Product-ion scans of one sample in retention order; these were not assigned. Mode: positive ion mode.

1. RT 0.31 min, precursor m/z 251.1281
59.0499 33
81.0707 24
83.0499 19
84.9603 29
93.0702 29
95.0859 27
98.9849 17
105.0707 15
107.0859 35
109.1019 20
119.0859 23
121.0654 16
121.1014 33
123.0811 17
133.1016 18
135.0808 26
135.1172 16
145.1018 22
149.0963 31
159.0810 18
163.0756 29
163.1123 22
173.0965 21
177.0907 36
191.0698 38
191.1064 49
205.0865 15
205.1217 30
212.9221 20
219.1029 19
222.9425 17
227.9259 17
232.9279 28
233.1164 35
233.1539 19
251.1242 100

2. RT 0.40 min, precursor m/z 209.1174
67.0549 23
69.0706 23
81.0704 32
83.0497 25
93.0703 59
95.0496 26
95.0859 42
97.0655 21
105.0703 21
107.0495 20
107.0858 61
109.0651 25
109.1015 22
111.0807 24
119.0859 23
121.0649 56
121.1014 71
123.0806 24
125.0598 23
135.0805 56
135.1168 44
139.0752 23
145.1015 24
149.0599 65
149.0963 84
149.1328 30
151.0754 20
163.0755 48
163.1118 47
167.0703 32
181.0856 22
185.9692 23
191.0696 29
191.1064 44
191.1431 20
209.1158 100

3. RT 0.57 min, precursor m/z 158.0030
78.9976 11
97.0080 25
106.9923 43
125.0027 100

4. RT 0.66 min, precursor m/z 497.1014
277.0895 15
299.0593 2
363.0334 38
439.1422 100
461.1150 2

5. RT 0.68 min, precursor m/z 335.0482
58.0658 3
60.0451 2
70.0658 2
72.0814 3
80.9484 3
83.0496 2
84.0450 6
84.0814 2
116.0705 2
123.0554 2
127.0392 2
144.0657 4
173.0428 3
174.1124 2
203.0533 3
268.0763 2
277.0895 100
286.0870 3
299.0585 7
312.0662 5
317.0832 2
317.1357 2
317.1724 2

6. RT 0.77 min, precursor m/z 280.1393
58.0659 14
59.0500 9
60.0452 11
71.0499 7
74.0607 26
82.0658 8
85.0288 9
86.0606 11
104.0711 11
110.0605 10
111.0446 10
116.0709 8
124.0762 12
125.0600 11
126.0553 10
127.0390 10
134.0603 23
139.0394 12
142.0866 8
148.0968 10
152.0709 17
160.0970 18
166.0862 8
167.0703 9
168.0656 10
169.0498 13
184.0968 12
194.0813 15
212.0921 28
226.1070 14
230.1022 18
244.1183 42
248.1132 24
252.0474 14
262.1287 100
280.1362 74

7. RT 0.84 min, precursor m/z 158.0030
78.9975 2
84.9602 4
97.0080 27
98.0605 4
106.9923 15
111.9687 2
125.0027 100
129.9790 4

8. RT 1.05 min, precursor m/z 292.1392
56.0504 5
60.0452 9
70.0657 4
74.0607 16
83.0494 4
84.0450 11
85.0290 6
86.0604 5
87.0447 8
88.0764 4
95.0494 4
98.0605 8
99.0447 5
102.0555 5
110.0604 5
111.0441 5
112.0762 7
115.0387 4
116.0710 28
126.0553 5
127.0392 4
130.0866 13
131.0708 5
136.0757 6
146.0813 9
160.1086 5
164.0707 5
172.0969 4
190.1074 5
196.0971 5
224.0918 6
242.1021 7
256.1167 7
260.1126 8
274.1287 30
292.1374 100

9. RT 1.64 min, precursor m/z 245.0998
56.9656 2
67.0550 2
70.0658 4
72.0815 6
74.0607 2
81.0705 2
83.0497 4
84.0450 3
84.0813 5
84.9604 2
86.0970 3
95.0497 2
95.0861 2
99.0445 2
101.0602 3
102.0554 3
107.0861 2
111.0446 4
116.0708 4
125.0600 2
128.0712 3
139.0391 2
144.0657 3
146.0814 3
149.1330 2
154.0869 2
157.1013 2
171.1156 2
181.0978 2
185.0983 3
199.1128 3
213.0738 3
217.1216 2
227.1055 2
227.1396 5
245.0990 100

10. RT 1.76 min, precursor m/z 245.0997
56.9655 2
58.0658 2
67.0549 2
69.0341 2
69.0705 2
70.0659 4
72.0815 6
74.0607 2
81.0339 2
81.0702 2
83.0498 4
84.0450 3
84.0816 3
85.0289 2
86.0970 5
88.0761 2
93.0704 3
95.0859 3
97.0652 2
99.0444 2
111.0447 5
125.0598 2
126.0551 2
128.0709 4
140.1072 4
146.0816 4
149.1326 3
153.0546 2
157.1013 2
170.0826 3
171.1164 2
185.0949 3
199.1114 2
213.0739 3
227.1406 3
245.0991 100

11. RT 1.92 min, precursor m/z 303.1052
69.0341 1
70.0657 2
74.0606 1
83.0496 1
84.0448 2
84.0813 2
86.0969 1
95.0497 1
98.0604 2
99.0443 1
111.0443 1
116.0707 1
126.0550 1
128.0704 1
134.0599 1
135.0441 1
138.0550 1
152.0705 1
153.0547 1
167.0703 1
168.0655 1
170.0811 1
182.0811 1
194.0812 1
195.0651 1
207.0171 2
225.1248 1
229.0867 1
239.1447 1
243.1005 1
243.1364 1
257.1162 1
271.1302 2
285.1230 1
285.1517 2
303.1042 100

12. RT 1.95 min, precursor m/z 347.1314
70.0660 1
72.0816 1
83.0497 2
84.0450 1
84.0812 1
86.0606 1
86.0970 2
95.0497 1
97.0653 1
98.0607 1
99.0444 1
102.0554 1
110.0607 1
126.0552 2
127.0867 1
129.1025 1
139.0759 1
140.0704 1
141.0553 1
142.0865 2
153.0548 1
183.1163 1
185.0420 2
185.0787 1
187.0580 2
201.0748 3
201.0902 1
287.0730 2
315.1044 2
315.1563 1
319.0876 1
319.1270 1
329.0786 1
329.1154 2
329.1482 1
347.1308 100

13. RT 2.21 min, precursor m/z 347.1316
58.0657 1
70.0656 2
72.0813 1
82.0654 1
83.0495 1
84.0447 2
84.0811 1
86.0605 1
86.0967 2
95.0492 2
98.0600 1
102.0551 2
110.0601 2
111.0441 1
112.0755 1
113.0598 1
116.0703 1
125.0597 1
128.0708 3
138.0548 1
142.0861 2
144.1017 1
173.1286 3
187.0570 2
201.0725 2
201.1247 1
232.1705 1
255.0989 1
287.1036 1
297.1447 1
301.1148 2
303.1301 1
315.1028 2
315.1532 2
329.1123 2
347.1289 100

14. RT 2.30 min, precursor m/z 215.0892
56.9655 6
58.0658 5
70.0658 6
72.0814 5
74.0971 6
81.0704 6
84.0450 5
84.0813 5
86.0969 13
91.0548 4
93.0704 5
95.0497 9
95.0861 5
102.0556 5
109.0651 6
111.0445 5
113.0604 6
119.0860 8
127.0395 5
127.0869 5
133.1013 6
137.0598 6
137.0964 6
138.0553 6
151.0755 5
155.0353 5
155.0703 5
155.0823 8
159.0806 4
170.1176 4
183.0634 5
187.0747 5
187.1102 8
197.0791 8
197.1300 5
215.0889 100

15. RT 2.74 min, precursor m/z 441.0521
90.0555 1
168.0658 2
196.0974 1
211.0714 3
212.0924 1
213.0868 1
217.0948 1
223.1079 4
226.0713 3
226.0945 1
227.1022 2
230.1021 1
237.0871 2
237.1237 1
239.1018 2
240.0867 1
241.1185 2
251.1032 2
253.1187 3
255.1339 1
258.0977 2
265.1188 2
267.1333 3
268.1050 2
271.0932 3
283.1290 48
285.1446 24
297.1447 2
299.1241 4
313.1396 8
314.1485 2
426.0267 1
441.0518 100

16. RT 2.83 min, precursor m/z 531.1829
59.0178 2
59.0211 4
72.0814 2
84.0452 2
102.0554 3
126.0555 2
138.0553 1
144.0660 2
185.0931 2
186.1000 4
211.1079 7
230.0902 1
238.0954 2
255.0977 11
270.1214 4
279.0980 2
282.0846 4
287.1240 2
288.1321 2
314.1104 6
317.1373 2
332.1218 4
347.1451 67
459.1973 3
485.1745 2
487.1926 5
531.1815 100

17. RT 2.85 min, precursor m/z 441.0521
90.0553 1
167.0817 1
168.0656 2
180.0654 1
196.0968 1
198.0761 1
205.0959 1
211.0718 2
212.0914 1
213.0873 1
217.0945 1
223.1078 3
226.0709 3
226.0946 1
227.1017 3
237.0863 2
237.1237 1
239.1022 2
240.0868 1
241.1187 2
251.1027 2
253.1188 3
257.1131 1
258.0973 2
265.1179 2
267.1338 3
268.1054 1
271.0929 2
283.1288 46
285.1445 25
297.1455 3
299.1239 4
313.1394 7
314.1470 2
426.0283 1
441.0517 100

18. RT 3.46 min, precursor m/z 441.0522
140.0704 1
166.0501 1
168.0655 1
180.0655 1
196.0974 2
208.0609 1
211.0719 3
212.0924 1
217.0942 1
221.0924 1
223.1079 4
226.0712 4
226.0951 1
227.1024 1
233.0925 1
237.0874 2
237.1242 2
239.1022 2
240.0868 2
241.1191 2
251.1024 3
253.1190 3
255.1339 1
258.0973 3
265.1184 2
267.1340 2
268.1057 2
270.1217 1
271.0931 3
283.1290 43
285.1446 24
297.1439 2
299.1236 4
313.1396 7
314.1467 3
441.0519 100

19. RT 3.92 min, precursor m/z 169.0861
67.0549 4
69.0342 3
69.0706 2
79.0548 5
81.0341 3
81.0705 33
83.0496 2
85.0289 2
85.0653 5
91.0548 5
95.0496 73
95.0860 9
99.0445 2
99.0808 4
105.0704 5
107.0859 3
109.0288 4
109.0652 100
111.0444 27
113.0600 3
123.0448 3
123.0807 51
127.0393 2
127.0756 11
133.0650 4
137.0237 4
137.0600 6
141.0554 4
141.0710 3
141.0913 6
146.0299 3
151.0395 4
151.0755 18
152.1071 2
154.0778 2
169.0882 28

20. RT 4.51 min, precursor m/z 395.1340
86.0970 9
159.0806 9
173.0961 10
187.0760 8
189.0911 8
201.0920 12
211.1117 8
213.0916 11
215.0706 9
215.1067 11
225.0915 8
227.1069 13
229.0857 12
243.1023 10
257.0823 10
257.1178 10
261.1135 9
271.0973 14
275.0963 10
285.1129 10
289.1086 14
299.0926 8
303.0907 9
303.1272 9
317.1046 17
319.1308 11
331.1221 11
335.1185 20
345.1041 12
345.1422 15
349.1292 11
363.1140 27
363.1589 22
377.1239 23
377.1723 22
395.1350 100

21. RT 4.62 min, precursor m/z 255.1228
93.0704 31
107.0859 35
109.0651 33
111.0445 29
121.0651 34
121.1014 28
123.0807 38
125.0600 32
131.0858 27
135.0443 38
135.0807 52
149.0602 39
149.0965 43
153.0552 32
159.0806 27
163.0391 35
163.0754 57
167.0705 38
167.1067 26
177.0549 32
177.0911 95
181.0860 67
181.1015 26
191.1069 58
195.0652 50
195.0812 34
195.1018 100
195.1171 32
205.0860 44
209.0968 29
209.1174 44
219.1013 47
223.0571 32
227.1068 36
237.1107 58
255.1213 61

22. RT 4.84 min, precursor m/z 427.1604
113.0601 15
147.0808 21
149.0601 19
167.0704 20
175.0756 16
187.0751 17
199.1123 15
205.0857 15
213.0916 16
215.0706 16
215.1067 21
217.0865 15
225.0905 18
227.1068 18
231.1017 18
243.1018 20
257.0814 16
257.1180 16
271.0967 22
275.0911 18
285.1121 23
289.1076 19
299.0915 16
303.1241 26
313.1060 18
317.1048 20
331.1179 29
335.1216 19
349.0913 18
349.1310 31
363.1469 17
377.1254 28
391.1408 22
395.1401 42
409.1559 34
427.1548 100

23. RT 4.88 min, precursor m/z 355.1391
95.0496 17
109.0651 22
145.1012 17
147.0811 17
159.0806 21
161.0965 21
163.0755 19
171.0807 18
173.0966 19
175.0757 19
177.0909 18
179.0703 17
185.0597 23
187.1122 16
189.0912 32
201.0914 18
203.0699 27
203.1067 25
205.0850 18
213.0919 18
217.0857 37
231.1016 30
235.0934 21
245.0787 22
249.1133 16
259.0966 32
263.0936 20
277.1062 39
281.1560 27
291.1241 23
295.1292 19
305.1045 26
323.1202 43
323.1616 19
337.1329 33
355.1343 100

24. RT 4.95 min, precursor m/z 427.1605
83.0498 18
86.0971 20
95.0498 16
109.0652 17
147.0808 15
151.0758 17
161.0961 15
173.0965 19
175.0757 17
187.0761 15
201.0912 17
203.0704 19
203.1071 16
215.0705 16
215.1071 16
217.0865 17
229.0863 20
231.1017 17
243.1016 25
257.0807 20
271.0963 26
275.0926 17
285.1128 25
289.1078 24
303.1232 15
317.1019 24
321.1333 15
331.1191 26
335.1167 19
349.1330 21
359.1138 15
377.1281 30
381.1585 15
395.1444 40
409.1567 22
427.1568 100

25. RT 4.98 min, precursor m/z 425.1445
185.0959 9
201.0910 10
213.0916 10
215.1068 9
217.0862 11
227.1061 13
231.1016 11
241.0865 16
241.1217 9
243.1021 13
255.0661 9
255.1006 16
257.1168 9
259.0967 12
273.1127 13
283.0976 12
287.0928 13
287.1287 10
301.1078 19
301.1444 10
315.0861 14
315.1247 10
319.1191 13
329.1017 18
329.1381 12
333.1346 11
347.1141 21
361.1326 16
365.1259 15
375.1044 14
379.1407 15
393.1186 29
393.1734 17
407.1291 16
407.1783 13
425.1425 100

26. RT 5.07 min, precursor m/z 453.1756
83.0495 5
95.0495 6
109.0650 5
121.0653 5
213.0909 6
227.0692 5
227.1065 5
241.0859 5
243.1012 6
255.1025 8
267.0840 13
269.0799 6
283.0966 6
297.1120 6
301.1076 6
311.1281 6
315.0861 5
315.1247 5
325.1075 5
329.1024 7
329.1399 5
339.1210 5
343.1196 8
347.1127 7
357.1347 9
361.1313 7
375.1045 9
375.1477 7
379.1395 5
389.1235 5
393.1594 6
403.1424 7
417.1562 5
421.1595 17
435.1785 12
453.1734 100

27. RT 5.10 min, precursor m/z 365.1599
157.1008 17
173.0963 17
189.0913 18
199.0754 16
199.1124 18
201.0907 20
203.1061 16
213.0907 23
215.1069 22
217.0860 21
227.0702 16
227.1067 27
231.1006 29
241.0857 19
241.1222 20
245.0792 17
245.1145 18
255.1017 17
259.0945 23
259.1331 19
273.1135 22
287.0929 25
287.1288 30
291.1260 23
301.1153 16
301.1407 17
305.1032 24
305.1420 18
315.1245 17
319.1175 21
319.1547 18
333.1045 47
333.1424 35
347.1128 25
347.1536 25
365.1641 100

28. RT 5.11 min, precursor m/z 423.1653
86.0971 16
185.0961 12
213.0910 12
215.1064 12
225.0911 13
227.1070 12
239.1060 15
241.1223 11
243.1009 14
257.0815 11
257.1181 13
267.1017 11
271.0976 17
271.1331 11
281.1169 12
285.1127 17
299.0934 12
299.1281 19
313.1075 18
317.1047 12
327.1233 15
331.1196 14
345.0984 15
345.1352 24
359.1511 14
363.1058 14
363.1526 18
373.1344 19
377.1220 12
377.1635 11
387.1455 10
391.1055 14
391.1491 39
405.1164 11
405.1641 22
423.1680 100

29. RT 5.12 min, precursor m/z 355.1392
109.0653 20
119.0856 13
147.0807 15
159.0808 16
161.0961 15
171.0805 12
173.0966 20
175.0757 22
177.0912 15
187.1117 12
189.0913 22
191.0702 15
193.0858 13
199.0758 14
201.0912 13
203.0711 21
203.1067 21
205.0863 13
207.1017 13
213.0921 17
215.1068 13
217.0861 30
231.0662 17
231.1009 32
235.0945 20
245.0805 23
249.1085 18
259.0965 28
263.0926 14
277.1076 40
295.0591 14
295.1210 17
305.1034 21
323.1124 32
337.1263 23
355.1351 100

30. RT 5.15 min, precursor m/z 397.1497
159.0806 17
175.0754 17
187.0753 14
189.0909 19
199.1119 14
201.0905 19
203.0700 14
203.1068 15
205.0856 17
213.0905 22
215.1072 16
217.0868 20
217.1227 15
227.0708 19
227.1067 18
229.1215 14
231.1014 23
241.0857 16
243.1026 14
245.0817 15
245.1178 20
247.0966 14
255.1033 20
259.0969 30
273.1122 27
277.1090 16
287.0928 19
291.1240 15
301.1072 27
319.1200 36
333.1346 16
337.1302 15
347.1122 22
365.1319 34
379.1400 26
397.1481 100

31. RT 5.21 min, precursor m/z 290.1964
60.0452 5
70.0658 3
79.0547 2
81.0706 4
84.0450 4
88.0398 2
93.0704 3
97.0652 3
102.0555 37
107.0495 8
107.0860 2
121.1016 7
131.0859 6
135.1171 2
138.1279 7
145.1013 12
149.0963 13
152.1436 2
155.0859 3
163.1120 11
166.1231 10
173.0965 11
180.1384 6
181.1224 2
184.1335 47
191.1069 44
198.1492 20
205.1223 2
208.1335 51
212.1647 4
216.1597 14
223.1331 22
240.1596 100
241.1437 3
272.1858 19
290.1944 68

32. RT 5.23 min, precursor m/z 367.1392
83.0499 10
159.0810 14
173.0960 16
185.0959 12
187.0756 15
187.1114 11
199.1128 12
201.0915 16
203.1070 12
215.0717 12
215.1071 19
217.0852 10
217.1211 11
219.1002 10
229.0860 23
229.1218 12
231.1012 10
243.1009 22
245.1174 13
247.0952 19
257.1165 12
261.1126 19
271.0970 15
271.1318 10
275.0892 13
275.1290 14
289.1080 25
303.1249 16
307.1206 18
317.1030 15
321.1354 11
331.1183 11
335.1205 26
335.1593 13
349.1291 17
367.1376 100

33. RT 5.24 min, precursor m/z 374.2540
60.0452 5
70.0659 4
83.0497 5
86.0970 8
88.0763 13
100.0760 10
107.0861 4
109.0653 4
110.0966 5
111.0810 4
112.0762 10
114.0554 4
119.0859 4
130.0865 14
138.0917 8
156.1022 40
174.1127 100
233.1177 4
234.1491 4
240.1602 4
247.0968 4
258.1713 5
261.1124 5
266.1753 4
279.1227 4
284.1860 9
302.1963 18
314.1079 5
338.2337 6
339.1076 4
339.1439 7
356.1197 4
356.1559 4
356.2448 15
357.1509 4
374.2581 51

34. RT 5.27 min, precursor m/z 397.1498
83.0497 13
173.0963 18
175.0757 14
177.0913 14
185.0966 13
187.1119 14
189.0907 18
193.0863 13
199.0750 14
203.0705 15
213.0921 24
215.0706 13
215.1070 16
217.0864 17
227.1068 14
229.1224 13
231.1012 29
241.0859 19
245.0812 15
245.1170 21
259.0958 28
273.1127 21
277.1084 16
287.0915 18
291.1243 16
301.1078 29
301.1436 13
305.1050 18
319.1196 30
323.1153 13
333.1403 17
337.1304 16
347.1127 23
365.1296 47
379.1400 21
397.1469 100

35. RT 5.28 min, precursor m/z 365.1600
159.0808 20
173.0961 21
185.0959 22
187.1121 18
199.0764 18
199.1125 24
201.0911 24
203.0705 17
213.0912 29
215.1063 25
217.0851 25
217.1210 17
227.1071 29
231.1009 23
241.0862 26
241.1229 23
245.0795 25
245.1163 27
255.1008 20
259.0971 30
259.1313 22
269.1176 22
273.0777 17
273.1138 30
287.0918 28
287.1289 34
301.1436 24
305.1066 29
305.1410 24
319.1186 20
319.1559 18
333.1003 36
333.1415 47
347.1125 22
347.1520 34
365.1631 100

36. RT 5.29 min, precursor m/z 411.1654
135.0805 17
159.0809 15
177.0914 17
187.1126 15
189.0917 18
201.0914 20
203.0707 16
203.1070 18
213.0911 23
215.1069 16
217.0864 21
227.1063 21
229.0858 18
231.1016 20
241.0864 15
245.0808 24
245.1164 23
255.1017 24
259.0966 29
273.1128 23
283.0967 15
287.0914 21
287.1259 22
301.1081 17
305.1393 15
315.1238 28
319.1205 16
333.0968 16
333.1347 30
347.1187 18
351.1495 18
361.1296 27
379.1039 17
379.1483 30
393.1641 22
411.1699 100

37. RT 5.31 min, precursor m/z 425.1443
137.0593 8
187.0745 9
201.0899 8
213.0919 12
215.1050 11
217.0847 8
227.0689 9
227.1071 13
231.1003 9
241.0845 9
245.0792 8
245.1153 9
255.0996 9
257.1154 8
259.0950 12
269.0794 10
269.1151 11
273.1099 12
287.0896 15
287.1268 11
301.1055 14
301.1414 9
305.1013 9
319.1189 12
329.1027 13
329.1370 12
333.0971 9
347.1118 23
365.1298 14
375.1053 12
375.1454 11
379.1370 10
393.1171 18
407.1317 10
407.1737 10
425.1385 100

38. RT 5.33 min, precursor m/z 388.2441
72.0814 19
84.0449 8
86.0970 42
98.0604 15
102.0553 5
114.0916 4
116.0710 24
138.0915 7
146.1177 46
163.0755 4
170.1178 26
183.1132 36
197.1287 97
204.1750 15
205.0862 4
211.1085 6
215.1393 100
225.1236 48
231.1013 4
243.1343 23
245.1857 5
265.1073 5
275.0919 4
282.1192 4
293.1019 6
307.1171 5
311.1120 5
321.0962 5
325.1282 6
328.1252 4
335.1495 4
339.1065 6
353.1237 7
356.1206 4
370.2363 8
371.1319 4

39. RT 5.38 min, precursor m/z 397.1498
83.0497 11
109.0652 11
159.0802 12
173.0961 13
175.0752 13
187.1118 10
189.0909 18
199.0754 11
201.0911 12
203.0699 13
203.1069 11
213.0910 13
215.1067 18
217.0849 18
219.1022 11
227.0705 11
227.1058 15
231.1015 21
241.0867 16
243.1018 11
245.1173 14
259.0958 21
273.1117 19
277.1086 11
287.0914 15
291.1235 11
301.1074 17
305.1033 21
319.1183 26
333.1010 11
333.1345 12
337.1319 13
347.1104 15
365.1260 27
379.1391 19
397.1464 100

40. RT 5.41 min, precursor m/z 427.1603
95.0495 10
137.0597 10
153.0545 11
173.0959 10
185.0958 10
189.0916 11
191.0701 10
201.0910 11
213.0914 11
215.1076 15
217.0856 18
219.1013 10
225.0912 10
227.1063 13
229.0855 12
243.1024 16
245.1174 14
257.0813 13
257.1163 11
261.1119 15
271.0963 15
275.0915 12
285.1118 10
289.1076 15
299.0912 12
303.1232 22
317.1031 19
331.1180 25
335.1104 16
349.1294 22
359.1108 10
363.1084 10
377.1223 23
395.1383 22
409.1557 18
427.1553 100

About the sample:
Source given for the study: dissolved organic matter
Mass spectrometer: Q Exactive Plus
Preparation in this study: Solid-phase extraction (PPL) of DOM; LC-MS/MS on Q Exactive Plus, positive mode, MS2 acquisition.
Study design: An interlaboratory study of dissolved organic matter (DOM) analysed by LC-MS/MS. Sample types appear to include a DOM extract (A), dilutions or mixtures with M (A5M, A15M, A45M), M alone, and a solid-phase extraction blank. Triplicate injections per sample.
Material: dissolved organic matter, PPL extract
Data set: NIOZ data for DOM interlaboratory study
Repository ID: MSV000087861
